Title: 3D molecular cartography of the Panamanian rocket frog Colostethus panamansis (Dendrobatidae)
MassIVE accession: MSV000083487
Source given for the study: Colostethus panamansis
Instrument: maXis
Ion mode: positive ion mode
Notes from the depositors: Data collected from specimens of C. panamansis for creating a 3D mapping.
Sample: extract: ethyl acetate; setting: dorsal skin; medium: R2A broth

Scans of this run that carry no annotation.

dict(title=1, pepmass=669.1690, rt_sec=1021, mz=[112.0628, 135.0420, 152.0675, 162.0808, 177.0082, 213.0306, 219.1184, 224.0944, 280.0292, 281.0930, 296.1270, 306.0688, 347.0593, 371.0309, 413.0635, 423.2032, 425.0503, 479.0433, 558.1052, 622.0814, 623.0944, 628.3166], intensity=[21, 6, 24, 5, 5, 6, 5, 6, 5, 6, 4, 7, 12, 4, 5, 4, 7, 4, 5, 100, 25, 4])

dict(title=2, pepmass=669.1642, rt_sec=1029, mz=[112.0615, 138.0628, 152.0686, 153.0743, 176.0653, 183.1098, 230.1129, 241.0990, 258.0905, 312.9422, 322.0352, 349.1165, 420.1306, 434.8958, 445.9078, 458.1672, 490.6938, 540.0788, 622.0850, 622.1935, 623.0859, 662.9550], intensity=[20, 6, 25, 11, 6, 5, 6, 5, 6, 5, 6, 7, 12, 5, 5, 5, 6, 6, 100, 6, 14, 6])

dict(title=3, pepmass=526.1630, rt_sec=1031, mz=[98.9967, 100.0835, 127.0483, 152.0706, 153.0723, 176.0681, 188.1204, 195.0853, 207.0179, 213.0328, 230.0859, 236.0950, 278.1077, 293.8601, 294.0198, 296.1237, 297.1319, 314.1423, 315.1309, 330.1364, 351.9862, 508.1989], intensity=[4, 4, 7, 100, 7, 14, 4, 6, 5, 6, 4, 4, 6, 4, 4, 16, 6, 29, 5, 4, 4, 4])

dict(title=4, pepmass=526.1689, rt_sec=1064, mz=[97.0300, 135.0549, 152.0698, 161.9787, 170.9557, 176.0732, 180.0150, 188.0752, 194.0831, 213.0347, 214.0841, 218.0727, 242.0790, 260.0930, 278.1245, 296.1259, 307.8554, 314.1349, 315.1314, 412.0296, 430.7827, 460.9940], intensity=[5, 5, 100, 7, 6, 10, 6, 5, 14, 16, 5, 6, 5, 6, 8, 20, 5, 37, 10, 6, 5, 9])

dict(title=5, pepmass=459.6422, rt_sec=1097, mz=[97.0400, 102.0669, 112.0611, 130.0654, 136.0725, 152.0728, 153.0527, 153.0683, 170.0144, 180.1112, 197.1353, 226.1045, 231.1506, 250.1209, 291.0587, 306.0893, 330.1024, 348.1002, 406.9913, 420.1232, 438.2795, 444.1417], intensity=[11, 8, 33, 7, 83, 100, 10, 8, 7, 8, 8, 14, 8, 10, 14, 14, 8, 34, 7, 10, 9, 8])

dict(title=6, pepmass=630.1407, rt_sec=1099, mz=[97.0355, 112.0603, 136.0900, 152.0704, 173.1159, 178.0813, 185.1435, 189.1019, 201.1335, 206.1032, 254.1106, 256.1112, 306.0799, 309.0652, 327.0774, 345.1707, 464.4736, 487.2451, 510.1039, 511.7935, 532.1608, 540.3235], intensity=[14, 100, 6, 19, 5, 10, 13, 6, 6, 6, 18, 7, 14, 6, 6, 6, 6, 6, 8, 6, 9, 6])

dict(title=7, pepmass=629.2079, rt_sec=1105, mz=[97.0373, 112.0582, 136.0698, 152.0702, 153.0779, 165.0101, 181.0699, 201.1457, 208.1605, 211.0761, 248.1002, 254.1109, 284.1213, 309.0678, 318.1147, 364.0877, 478.1376, 479.1431, 532.1105, 560.9726, 580.3314, 627.3638], intensity=[41, 24, 6, 100, 7, 5, 10, 9, 6, 8, 6, 10, 7, 13, 7, 5, 19, 7, 5, 6, 7, 6])

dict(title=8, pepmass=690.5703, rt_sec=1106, mz=[95.0968, 127.1027, 135.1290, 137.0559, 152.0696, 196.0545, 199.1216, 213.1771, 224.0043, 237.2388, 253.0603, 254.1047, 313.3049, 405.1904, 445.2126, 485.6764, 549.5414, 550.5443, 551.5521, 574.2908, 622.0898, 623.1069], intensity=[7, 5, 5, 4, 15, 5, 4, 5, 5, 10, 5, 7, 7, 5, 4, 6, 100, 18, 6, 4, 6, 5])

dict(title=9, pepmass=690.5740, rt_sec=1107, mz=[97.1146, 113.0743, 121.1146, 136.0733, 230.1358, 237.2482, 239.2644, 254.1131, 311.2982, 312.2894, 313.3024, 321.7126, 324.1165, 328.0513, 402.1389, 425.1458, 429.2485, 549.5366, 550.5403, 551.5422, 552.5535, 575.2289], intensity=[7, 8, 8, 7, 8, 8, 8, 10, 8, 7, 19, 7, 7, 8, 7, 7, 8, 100, 43, 11, 8, 9])

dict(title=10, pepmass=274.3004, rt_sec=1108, mz=[102.0947, 106.0968, 116.0729, 119.0979, 137.0417, 140.0832, 146.0746, 154.1463, 158.0843, 167.0269, 167.1368, 191.0526, 195.9450, 213.2561, 221.1417, 230.2673, 231.1604, 254.2668, 256.2913, 258.2884, 271.2411, 272.2901], intensity=[50, 38, 48, 52, 55, 63, 39, 42, 48, 44, 51, 53, 51, 36, 40, 48, 39, 100, 77, 39, 40, 42])

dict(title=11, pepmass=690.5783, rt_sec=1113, mz=[95.0961, 109.1087, 121.1146, 123.1247, 135.1300, 152.0728, 219.2294, 237.2447, 238.2462, 239.2612, 254.1196, 276.1026, 280.2909, 282.3004, 311.2917, 313.3110, 358.1797, 455.3397, 549.5388, 550.5452, 551.5496, 552.5463], intensity=[4, 4, 3, 3, 4, 3, 5, 9, 5, 8, 2, 3, 9, 3, 2, 4, 2, 3, 100, 53, 13, 4])

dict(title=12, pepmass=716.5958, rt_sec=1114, mz=[109.1125, 121.1098, 137.1525, 149.1428, 164.0198, 164.9362, 165.1753, 227.1210, 230.1932, 237.2429, 265.2838, 280.3010, 311.2820, 339.3112, 372.0737, 468.2309, 550.5473, 575.5598, 576.5604, 577.5743, 578.5837, 640.2393], intensity=[6, 7, 6, 7, 5, 5, 6, 6, 6, 8, 7, 7, 14, 8, 5, 6, 6, 100, 38, 50, 7, 6])

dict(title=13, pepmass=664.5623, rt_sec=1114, mz=[111.0735, 124.1347, 137.0569, 150.0874, 152.0685, 189.1492, 209.1316, 254.2678, 271.0854, 294.1503, 297.2301, 299.1614, 300.0471, 302.1401, 318.1241, 328.1220, 349.1404, 397.0851, 507.2349, 523.5197, 524.5238, 622.0795], intensity=[7, 9, 10, 8, 11, 8, 8, 6, 9, 7, 7, 7, 8, 7, 8, 7, 8, 8, 8, 100, 35, 40])

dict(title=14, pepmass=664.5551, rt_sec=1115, mz=[136.0505, 137.0570, 152.0540, 169.0871, 172.1248, 174.0524, 203.1192, 204.1431, 212.2156, 238.9889, 254.2695, 291.1205, 313.2999, 492.0814, 492.2749, 504.3849, 523.5215, 524.5234, 525.5024, 540.0588, 622.0818, 623.0843], intensity=[5, 5, 6, 5, 4, 6, 5, 4, 4, 4, 5, 8, 4, 5, 5, 5, 100, 23, 5, 8, 35, 7])

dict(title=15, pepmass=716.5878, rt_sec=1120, mz=[95.0923, 96.0996, 99.0905, 135.1298, 137.1454, 139.1243, 163.1582, 219.2296, 237.2431, 238.2417, 247.2689, 248.1089, 265.2786, 280.2858, 308.3146, 311.2940, 318.1572, 339.3203, 575.5570, 576.5613, 577.5668, 578.5826], intensity=[4, 3, 6, 6, 4, 5, 4, 6, 12, 4, 4, 3, 14, 7, 4, 6, 5, 8, 100, 55, 54, 15])

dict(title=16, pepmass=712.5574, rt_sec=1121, mz=[120.9746, 128.0864, 135.1329, 137.0602, 151.1640, 164.0222, 219.2273, 237.2414, 255.8112, 265.2809, 271.1489, 349.0982, 371.0669, 549.5406, 550.5457, 551.5494, 571.5278, 573.5179, 575.5543, 669.4957, 670.5200, 671.5428], intensity=[18, 4, 10, 8, 4, 24, 6, 13, 5, 13, 5, 7, 5, 12, 12, 6, 11, 5, 100, 5, 7, 4])

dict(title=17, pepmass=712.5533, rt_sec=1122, mz=[95.1001, 96.0947, 118.1005, 120.9779, 123.1284, 159.0398, 164.0252, 219.2178, 237.2423, 308.3206, 339.3243, 367.1646, 433.2820, 462.3504, 549.5369, 550.5427, 571.5178, 572.5202, 575.5580, 669.5114, 670.5128, 712.5491], intensity=[6, 5, 6, 12, 6, 4, 15, 5, 15, 6, 9, 5, 7, 8, 20, 9, 13, 10, 100, 6, 8, 8])

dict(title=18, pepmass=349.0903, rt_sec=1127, mz=[97.0411, 103.0669, 119.0533, 137.0580, 138.0579, 143.0613, 149.0713, 152.0701, 152.0793, 157.1500, 163.0741, 169.0983, 181.0763, 203.1018, 207.1472, 213.1478, 231.1781, 232.1901, 235.1200, 253.1524, 279.2634, 347.2160], intensity=[14, 7, 6, 100, 13, 7, 6, 10, 12, 9, 8, 6, 8, 6, 6, 6, 6, 7, 7, 7, 7, 8])

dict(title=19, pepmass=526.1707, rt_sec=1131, mz=[120.0950, 121.0921, 152.0711, 153.0554, 153.0811, 154.0556, 175.9093, 199.1424, 207.1380, 212.1953, 213.0362, 222.1362, 250.1178, 263.1237, 264.1142, 277.0604, 317.1390, 357.0952, 363.2198, 379.0421, 399.2316, 524.3630], intensity=[11, 6, 100, 6, 6, 10, 8, 6, 7, 7, 16, 6, 6, 7, 7, 6, 6, 9, 7, 6, 6, 7])

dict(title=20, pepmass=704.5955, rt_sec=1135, mz=[103.1301, 107.1028, 111.1272, 125.1424, 132.1310, 139.1225, 184.0901, 203.0686, 234.2504, 239.2745, 251.2662, 280.2930, 295.3179, 308.3233, 311.2841, 325.3022, 328.0362, 451.3164, 559.2991, 563.5508, 564.5616, 565.5623], intensity=[8, 7, 6, 7, 8, 7, 6, 7, 6, 7, 16, 10, 8, 6, 9, 11, 7, 6, 7, 100, 43, 15])

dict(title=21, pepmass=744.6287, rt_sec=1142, mz=[109.0394, 120.0857, 130.0523, 133.1144, 155.0203, 164.0204, 171.0821, 200.0211, 235.1244, 265.2697, 308.3252, 339.3315, 355.1701, 383.2394, 397.2382, 452.2515, 467.2208, 536.1292, 536.2758, 536.3666, 603.6012, 604.6042], intensity=[8, 8, 8, 8, 8, 17, 11, 7, 13, 11, 9, 12, 11, 8, 8, 9, 8, 8, 10, 7, 100, 39])

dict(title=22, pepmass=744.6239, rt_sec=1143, mz=[111.1290, 120.0922, 125.0772, 139.0847, 151.1552, 160.9688, 164.0250, 235.1289, 245.1125, 265.2740, 291.2495, 330.1842, 339.3206, 366.2394, 417.1872, 518.2661, 536.2772, 600.5473, 603.5895, 604.6042, 605.5878, 698.5593], intensity=[9, 18, 8, 10, 12, 7, 9, 23, 12, 11, 8, 12, 9, 10, 8, 8, 15, 7, 100, 47, 16, 10])

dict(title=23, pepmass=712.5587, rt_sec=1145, mz=[95.0948, 120.9754, 135.1307, 149.1485, 163.1631, 164.0233, 182.0393, 219.2329, 237.2433, 265.2709, 280.2867, 549.5372, 550.5442, 571.5253, 572.5222, 573.5209, 575.5580, 576.5668, 669.5126, 670.5176, 709.5383, 712.5532], intensity=[4, 10, 4, 2, 5, 23, 3, 3, 9, 3, 5, 21, 8, 21, 6, 3, 100, 9, 15, 6, 2, 13])

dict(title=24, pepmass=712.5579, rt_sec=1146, mz=[120.9755, 121.1111, 135.1285, 164.0221, 182.0334, 237.2436, 239.2575, 265.2771, 280.2908, 311.2878, 339.3163, 413.2394, 549.5406, 550.5459, 571.5255, 572.5309, 573.5262, 575.5573, 576.5654, 669.5112, 670.5212, 712.5579], intensity=[10, 6, 4, 28, 3, 6, 3, 6, 5, 5, 3, 3, 23, 7, 19, 11, 3, 100, 5, 13, 5, 13])

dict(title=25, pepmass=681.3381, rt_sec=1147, mz=[237.1306, 268.2879, 270.2687, 313.3015, 335.2521, 358.2333, 365.1857, 434.1110, 452.1888, 508.2281, 537.5339, 538.5363, 539.5715, 545.3108, 546.3109, 557.2565, 590.3334, 591.3363, 592.3331, 635.3401, 636.3211, 681.3382], intensity=[3, 5, 4, 5, 4, 3, 5, 3, 3, 3, 27, 14, 5, 7, 5, 3, 4, 30, 5, 5, 3, 100])

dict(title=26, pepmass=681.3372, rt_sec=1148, mz=[102.1037, 118.0916, 123.0965, 137.1437, 142.0331, 173.0949, 230.0761, 249.1590, 287.1730, 299.2050, 335.3191, 337.1398, 337.2661, 349.2890, 537.5405, 538.5429, 551.3716, 591.3279, 592.3355, 622.0892, 633.5383, 681.3380], intensity=[6, 3, 3, 5, 3, 3, 3, 3, 6, 4, 3, 3, 5, 3, 20, 10, 5, 17, 6, 6, 3, 100])

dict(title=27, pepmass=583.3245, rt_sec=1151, mz=[97.0701, 115.0918, 151.0679, 189.1144, 202.1014, 220.0834, 221.0916, 245.1153, 255.1024, 265.2465, 287.1967, 297.3147, 312.0432, 337.2072, 391.2562, 445.2741, 476.0398, 485.1371, 511.3395, 518.2587, 537.3325, 558.0700], intensity=[41, 33, 31, 28, 29, 30, 28, 30, 35, 28, 31, 34, 29, 42, 35, 30, 28, 33, 36, 29, 53, 100])

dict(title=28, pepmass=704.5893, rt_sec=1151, mz=[95.0884, 111.1299, 112.0598, 115.0825, 149.1502, 153.1424, 215.0143, 231.1694, 237.2422, 260.1456, 265.0877, 295.1683, 311.2874, 314.8317, 326.2984, 342.2424, 427.2472, 561.5419, 563.5533, 564.5639, 565.5829, 566.5705], intensity=[5, 7, 5, 6, 8, 5, 5, 5, 5, 5, 5, 6, 7, 5, 5, 5, 7, 5, 100, 34, 14, 5])

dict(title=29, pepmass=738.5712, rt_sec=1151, mz=[95.0929, 120.9742, 133.0502, 164.0234, 194.1496, 237.1449, 265.1256, 423.1041, 507.2419, 575.5595, 576.5628, 577.5817, 578.5773, 597.5394, 598.5264, 598.5588, 599.5675, 695.4991, 695.5369, 697.5473, 734.5333, 735.5549], intensity=[10, 46, 8, 100, 10, 11, 9, 9, 9, 45, 24, 24, 13, 64, 22, 26, 22, 32, 27, 19, 12, 32])

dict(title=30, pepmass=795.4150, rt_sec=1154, mz=[103.1334, 107.0999, 152.0951, 167.9984, 182.0388, 185.9876, 223.1114, 316.1518, 335.1775, 345.1671, 359.2759, 381.1538, 401.2447, 549.5363, 597.2039, 705.3992, 705.4407, 734.5461, 735.5495, 736.5536, 749.4346, 795.4138], intensity=[40, 11, 14, 9, 8, 8, 9, 8, 10, 8, 8, 8, 8, 13, 8, 16, 12, 25, 18, 11, 14, 100])

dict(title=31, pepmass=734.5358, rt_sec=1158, mz=[95.0957, 115.0869, 120.9758, 164.0207, 168.0021, 173.1071, 237.1339, 365.1641, 381.3340, 413.2484, 478.2939, 480.2899, 484.2041, 575.5587, 591.5972, 592.6112, 597.5286, 611.0755, 695.5049, 695.5522, 732.6101, 734.5397], intensity=[7, 9, 9, 28, 10, 7, 13, 7, 8, 8, 7, 7, 7, 16, 36, 11, 14, 7, 12, 9, 7, 100])

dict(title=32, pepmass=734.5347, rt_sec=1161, mz=[113.1119, 117.0963, 120.9772, 164.0221, 167.9921, 186.0096, 215.1561, 219.2260, 223.1575, 236.9842, 239.2663, 273.1552, 299.2255, 549.5353, 575.5433, 590.5858, 591.5867, 592.5933, 597.5394, 695.5263, 695.5712, 734.5400], intensity=[8, 9, 11, 25, 9, 13, 8, 9, 7, 8, 9, 7, 11, 14, 26, 11, 29, 12, 34, 15, 10, 100])

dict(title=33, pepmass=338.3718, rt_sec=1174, mz=[95.0944, 97.1115, 98.0776, 113.0874, 121.1126, 122.1130, 125.1467, 135.1290, 143.1156, 149.1455, 150.0696, 170.1712, 176.1311, 177.1812, 203.0972, 229.0267, 256.1413, 292.1472, 293.2207, 295.1521, 321.3291, 322.3571], intensity=[63, 66, 100, 75, 61, 57, 55, 93, 67, 74, 82, 58, 56, 58, 56, 67, 71, 70, 66, 75, 71, 67])

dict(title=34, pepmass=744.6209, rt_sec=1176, mz=[121.1111, 151.1665, 164.0203, 235.1300, 245.1117, 246.1247, 263.1212, 265.2708, 308.3229, 372.1819, 401.1521, 417.1825, 536.2681, 577.5667, 578.5617, 597.3544, 603.5899, 604.5965, 605.6006, 697.5322, 741.3010, 741.5927], intensity=[8, 6, 11, 8, 5, 7, 8, 12, 8, 5, 5, 8, 8, 12, 14, 6, 100, 36, 11, 7, 6, 7])

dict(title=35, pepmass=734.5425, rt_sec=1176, mz=[120.9764, 123.0485, 127.1236, 164.0235, 167.9940, 177.0085, 186.0001, 283.1847, 413.2370, 478.2788, 479.2803, 480.2964, 550.5594, 551.5468, 575.5547, 590.5804, 591.5837, 592.5966, 597.5399, 695.5289, 732.3954, 734.5345], intensity=[13, 4, 5, 23, 12, 6, 4, 4, 10, 7, 7, 9, 5, 5, 15, 7, 14, 10, 19, 17, 5, 100])

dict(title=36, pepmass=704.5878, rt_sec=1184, mz=[95.0955, 109.1223, 123.1261, 127.1243, 137.1413, 179.9967, 199.0821, 223.0855, 237.2405, 245.0909, 247.2203, 253.2768, 283.2951, 314.0813, 327.3155, 356.0941, 368.2278, 563.5537, 564.5519, 565.5604, 625.2995, 704.5980], intensity=[7, 7, 6, 7, 8, 6, 6, 8, 8, 6, 6, 9, 7, 6, 8, 6, 6, 100, 38, 10, 6, 8])

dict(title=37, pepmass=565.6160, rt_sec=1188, mz=[123.0508, 235.1592, 281.3313, 282.3029, 283.3127, 296.9679, 299.3286, 305.1693, 309.3538, 310.3394, 311.3404, 312.3510, 313.9656, 323.1667, 327.3697, 393.2695, 410.0875, 417.3269, 477.2987, 509.2809, 562.3638, 563.4464], intensity=[7, 7, 16, 100, 13, 7, 23, 7, 22, 79, 41, 9, 12, 9, 29, 8, 7, 8, 8, 8, 11, 8])

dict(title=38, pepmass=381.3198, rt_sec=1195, mz=[109.1073, 112.0841, 125.0684, 126.1003, 178.0990, 180.1168, 225.1793, 229.1304, 234.1294, 235.1395, 263.1665, 279.1882, 280.2068, 291.1971, 293.1593, 307.1771, 308.2223, 322.1944, 336.2575, 337.2600, 343.2480, 381.3222], intensity=[7, 15, 7, 11, 9, 12, 20, 7, 33, 11, 9, 9, 7, 73, 12, 7, 10, 8, 81, 18, 7, 100])

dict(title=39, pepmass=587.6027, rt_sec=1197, mz=[109.0744, 123.1095, 214.1037, 234.1975, 242.0966, 257.1502, 261.1060, 267.1499, 282.3027, 287.1859, 305.2773, 320.3165, 337.1449, 343.2522, 350.3007, 441.2571, 471.2121, 530.4269, 558.0602, 584.2877, 584.3329, 587.6017], intensity=[7, 6, 5, 6, 6, 6, 6, 6, 6, 5, 14, 6, 7, 6, 6, 7, 6, 6, 9, 6, 9, 100])

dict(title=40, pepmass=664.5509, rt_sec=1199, mz=[95.0971, 97.1060, 109.1084, 201.1420, 211.2315, 224.1115, 239.2602, 254.2718, 256.8338, 308.1845, 309.1187, 313.2978, 337.2308, 367.9112, 451.3230, 495.3663, 523.5189, 524.3113, 524.5247, 525.5179, 661.5960, 662.5952], intensity=[7, 5, 4, 4, 12, 4, 13, 5, 4, 4, 5, 4, 5, 6, 4, 4, 100, 4, 34, 6, 8, 10])

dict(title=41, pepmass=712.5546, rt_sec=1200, mz=[109.1122, 120.9756, 138.9864, 146.0128, 164.0226, 165.0278, 182.0344, 237.2412, 239.2595, 413.2425, 415.2684, 549.5354, 550.5385, 551.5468, 571.5219, 572.5268, 573.5413, 575.5530, 669.5126, 670.5132, 671.5201, 712.5584], intensity=[9, 42, 7, 7, 100, 10, 7, 11, 10, 13, 7, 62, 24, 11, 61, 30, 9, 48, 34, 22, 6, 59])

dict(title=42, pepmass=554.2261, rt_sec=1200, mz=[207.0567, 223.0837, 224.0853, 225.0661, 226.0642, 267.0282, 281.0796, 283.9757, 285.0356, 286.0356, 297.1120, 299.0907, 300.0947, 301.0883, 355.1039, 356.1032, 357.1082, 359.0605, 371.1343, 373.1302, 551.6735, 552.6809], intensity=[15, 89, 17, 61, 10, 9, 18, 14, 40, 14, 8, 69, 25, 10, 100, 30, 9, 8, 21, 10, 11, 10])

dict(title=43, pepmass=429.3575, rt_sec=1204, mz=[111.1217, 137.0839, 148.0067, 158.9813, 214.1070, 217.0602, 237.0268, 266.1625, 273.9899, 298.1972, 301.1613, 305.1857, 311.3425, 325.2671, 327.2513, 332.0038, 361.1569, 371.1955, 414.3317, 427.2736, 427.3476, 429.3566], intensity=[3, 3, 3, 7, 3, 3, 3, 3, 3, 5, 3, 3, 3, 3, 3, 3, 3, 7, 3, 3, 15, 100])

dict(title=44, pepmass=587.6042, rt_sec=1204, mz=[99.0550, 121.1097, 132.9984, 134.0452, 180.9919, 223.1213, 226.9671, 245.0876, 265.1653, 295.1327, 305.2756, 307.9954, 312.0804, 317.2175, 337.0835, 345.1806, 389.3011, 422.9968, 457.2802, 544.2245, 558.0596, 587.6040], intensity=[6, 4, 5, 4, 4, 4, 8, 4, 5, 5, 4, 5, 5, 4, 5, 4, 4, 5, 4, 5, 5, 100])

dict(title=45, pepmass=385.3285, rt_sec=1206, mz=[131.0195, 165.0062, 168.1187, 183.0974, 189.0677, 228.2515, 249.0115, 251.0549, 257.0878, 259.0867, 266.1833, 267.0970, 269.0268, 275.1803, 285.2368, 294.0999, 307.2502, 317.1830, 340.3984, 355.1151, 383.3145, 385.3279], intensity=[12, 6, 7, 5, 6, 5, 5, 6, 5, 6, 6, 6, 8, 6, 6, 8, 6, 7, 6, 5, 21, 100])

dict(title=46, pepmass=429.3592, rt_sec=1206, mz=[128.0932, 131.0230, 158.9784, 168.1258, 175.0509, 176.0730, 177.0345, 185.1311, 209.1035, 222.1516, 226.9717, 233.0423, 291.1734, 309.2256, 311.3136, 313.0554, 314.1320, 362.2117, 382.2711, 382.3030, 427.3518, 429.3590], intensity=[6, 8, 37, 10, 8, 6, 6, 11, 6, 6, 32, 7, 6, 6, 6, 6, 6, 7, 10, 7, 61, 100])

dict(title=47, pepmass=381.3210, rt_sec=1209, mz=[112.0853, 121.0676, 124.1001, 126.1051, 149.0795, 165.0077, 180.1180, 219.1611, 225.1863, 234.1333, 236.1453, 237.1686, 264.1992, 279.1911, 291.1981, 292.2076, 294.1627, 336.2553, 337.2640, 351.2473, 379.2441, 381.3211], intensity=[17, 7, 9, 19, 8, 8, 14, 11, 12, 19, 13, 8, 8, 16, 61, 14, 8, 86, 20, 9, 8, 100])

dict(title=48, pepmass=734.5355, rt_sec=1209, mz=[142.9395, 158.9772, 164.0214, 165.0125, 167.9958, 185.9993, 206.9140, 216.9435, 226.9721, 301.2170, 301.2350, 326.9334, 404.9431, 413.2423, 415.2649, 478.2731, 480.2953, 575.5496, 597.5150, 691.4913, 691.5912, 734.5381], intensity=[4, 11, 8, 6, 10, 5, 5, 8, 6, 6, 7, 5, 4, 10, 5, 6, 8, 5, 5, 5, 5, 100])

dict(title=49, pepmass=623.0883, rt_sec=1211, mz=[158.9806, 216.9440, 226.9725, 289.9756, 290.9544, 331.9913, 351.9962, 353.9902, 373.9909, 394.0082, 414.0146, 416.0190, 417.0082, 456.0367, 476.0336, 477.0536, 478.0292, 540.0533, 541.0588, 558.0650, 621.4852, 623.0909], intensity=[34, 46, 62, 9, 11, 13, 14, 9, 8, 32, 12, 17, 9, 25, 17, 9, 20, 82, 18, 37, 15, 100])

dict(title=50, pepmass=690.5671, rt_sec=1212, mz=[97.0737, 109.1092, 135.1284, 158.9798, 216.9434, 219.2291, 226.9714, 239.2619, 240.2620, 280.2912, 281.2953, 311.2880, 313.3024, 352.9333, 354.9209, 362.9642, 420.9260, 523.5033, 549.5379, 550.5439, 551.5450, 687.5375], intensity=[3, 6, 3, 12, 29, 4, 35, 8, 2, 7, 3, 7, 5, 6, 3, 3, 3, 3, 100, 42, 9, 3])

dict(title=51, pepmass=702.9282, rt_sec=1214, mz=[158.9796, 226.9726, 227.9751, 294.9666, 362.9609, 430.9659], intensity=[21, 100, 3, 6, 19, 8])

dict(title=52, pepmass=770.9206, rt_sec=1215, mz=[158.9776, 226.9717, 227.9748, 294.9658, 362.9615, 430.9537, 498.9367], intensity=[17, 100, 3, 7, 25, 17, 2])

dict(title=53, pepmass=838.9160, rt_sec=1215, mz=[158.9778, 226.9715, 228.9789, 294.9673, 362.9607, 364.9539, 430.9558, 431.9581, 497.0125, 498.9456, 566.9451, 634.9343], intensity=[9, 100, 3, 12, 45, 2, 38, 5, 2, 8, 5, 2])

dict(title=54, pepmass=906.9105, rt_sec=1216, mz=[158.9772, 216.9395, 226.9721, 227.9773, 228.9738, 294.9630, 362.9582, 363.9612, 430.9526, 498.9467, 556.9091, 566.9369, 634.9380, 702.9188], intensity=[14, 2, 100, 5, 2, 11, 50, 3, 44, 13, 3, 11, 5, 3])

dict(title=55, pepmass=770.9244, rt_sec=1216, mz=[158.9794, 226.9723, 227.9747, 294.9638, 362.9591, 430.9537], intensity=[18, 100, 4, 5, 19, 12])

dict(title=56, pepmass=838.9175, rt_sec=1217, mz=[158.9778, 226.9722, 227.9758, 294.9639, 362.9594, 430.9524, 431.9537, 498.9477, 566.9335], intensity=[6, 100, 3, 10, 45, 32, 3, 8, 4])

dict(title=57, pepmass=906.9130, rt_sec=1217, mz=[158.9786, 226.9704, 227.9787, 242.9552, 294.9646, 362.9600, 363.9597, 430.9545, 431.9583, 498.9498, 566.9378, 634.9279, 702.9293], intensity=[6, 100, 2, 3, 13, 50, 5, 44, 6, 16, 7, 9, 3])

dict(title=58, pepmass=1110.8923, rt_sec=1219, mz=[158.9755, 216.9349, 226.9689, 242.9461, 294.9622, 352.9356, 362.9590, 430.9537, 431.9649, 498.9403, 501.0054, 566.9383, 567.9221, 568.9518, 634.9402, 635.9268, 702.9379, 734.5353, 770.9177, 838.9009, 906.8846, 906.9467], intensity=[19, 7, 100, 8, 9, 8, 49, 87, 12, 47, 9, 58, 6, 8, 32, 7, 32, 9, 28, 13, 11, 10])

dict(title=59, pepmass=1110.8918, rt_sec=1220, mz=[158.9774, 216.9424, 226.9726, 242.9433, 244.9261, 294.9648, 362.9632, 420.9286, 430.9537, 432.9608, 498.9461, 499.9431, 514.9102, 566.9418, 634.9302, 702.9262, 704.9492, 708.5116, 734.5484, 770.9238, 838.9180, 906.9132], intensity=[16, 5, 59, 7, 5, 5, 51, 8, 100, 11, 47, 11, 5, 43, 36, 28, 5, 6, 8, 20, 7, 5])

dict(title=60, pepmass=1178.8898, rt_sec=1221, mz=[158.9763, 226.9707, 228.9777, 242.9434, 294.9625, 362.9539, 430.9518, 498.9440, 511.0644, 566.9336, 634.9330, 702.9222, 703.9116, 720.8623, 770.9260, 838.9183, 906.9137, 969.0026, 974.9110, 976.9191, 1038.8766, 1092.1726], intensity=[21, 100, 7, 13, 9, 34, 62, 62, 7, 26, 24, 31, 7, 8, 32, 22, 13, 8, 9, 7, 7, 7])

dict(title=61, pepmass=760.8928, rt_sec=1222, mz=[97.1089, 106.9649, 158.9762, 167.9928, 176.0800, 186.0270, 216.9430, 218.9424, 226.9707, 286.9977, 294.9698, 327.2553, 352.9228, 362.9593, 413.2465, 420.9275, 422.9206, 430.9415, 456.2917, 488.9257, 691.5701, 757.0513], intensity=[4, 5, 20, 7, 4, 4, 31, 20, 100, 5, 6, 4, 15, 6, 4, 11, 9, 4, 4, 4, 5, 4])

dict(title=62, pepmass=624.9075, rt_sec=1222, mz=[158.9800, 216.9407, 226.9721, 394.0115, 414.0149, 476.0376, 478.0385, 540.0577, 558.0675, 622.0884, 623.0889], intensity=[5, 8, 9, 4, 2, 3, 4, 14, 3, 100, 19])

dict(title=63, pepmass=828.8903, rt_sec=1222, mz=[156.9667, 200.9667, 216.9428, 217.9516, 218.9404, 226.9734, 284.9340, 336.9654, 352.9324, 353.0545, 354.9260, 362.9589, 420.9314, 422.9267, 430.9503, 488.9079, 556.9078, 717.5114, 760.5530, 761.5709, 762.5692, 763.5740], intensity=[7, 12, 52, 8, 25, 100, 9, 11, 29, 8, 21, 14, 34, 13, 17, 13, 9, 7, 33, 10, 32, 9])
